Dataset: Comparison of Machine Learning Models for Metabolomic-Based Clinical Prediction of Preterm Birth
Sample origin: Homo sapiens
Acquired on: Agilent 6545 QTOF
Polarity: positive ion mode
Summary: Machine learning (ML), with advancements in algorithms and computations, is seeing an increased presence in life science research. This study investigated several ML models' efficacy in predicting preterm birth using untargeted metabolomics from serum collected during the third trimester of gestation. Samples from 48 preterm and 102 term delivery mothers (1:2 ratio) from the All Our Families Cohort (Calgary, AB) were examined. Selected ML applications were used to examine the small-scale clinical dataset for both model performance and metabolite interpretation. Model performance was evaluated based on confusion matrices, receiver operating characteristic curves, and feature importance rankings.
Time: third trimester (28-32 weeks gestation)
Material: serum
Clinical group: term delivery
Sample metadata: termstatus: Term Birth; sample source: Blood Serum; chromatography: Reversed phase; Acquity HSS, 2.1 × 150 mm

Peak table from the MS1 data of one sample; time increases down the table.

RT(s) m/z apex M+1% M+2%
589 476.273 3.0e2 - -
589 347.161 1.3e3 25 -
589 412.320 3.6e2 - -
589 454.291 8.1e2 - -
589 307.188 3.7e2 - -
590 78.999 3.9e2 - -
590 184.003 3.5e2 - -
590 768.513 3.0e2 - -
590 202.591 8.0e2 - -
590 223.104 3.5e2 - -
590 534.336 8.5e2 64 -
590 391.163 4.9e2 - -
591 90.976 4.5e2 - -
591 311.197 3.1e2 - -
591 395.752 6.7e2 - -
591 139.987 3.8e2 - -
591 372.346 3.5e2 - -
591 167.013 3.1e2 - -
592 767.510 7.1e2 - -
592 113.963 3.8e2 - -
592 182.961 3.2e2 - -
592 379.208 5.7e2 - -
592 329.207 3.0e2 - -
593 223.988 3.3e2 - -
593 271.187 6.8e2 - -
594 395.250 9.8e2 - -
594 498.343 4.8e2 - -
594 138.980 4.1e2 - -
594 99.969 3.4e2 - -
594 339.212 4.9e2 - -
594 381.223 4.0e2 - -
594 297.146 4.0e2 - -
594 512.323 1.1e3 63 -
594 434.224 6.9e2 - -
594 113.963 3.2e2 - -
595 580.289 3.3e2 - -
596 724.488 4.4e2 - -
596 100.076 3.6e2 - -
596 126.963 3.4e2 - -
597 317.208 3.3e2 - -
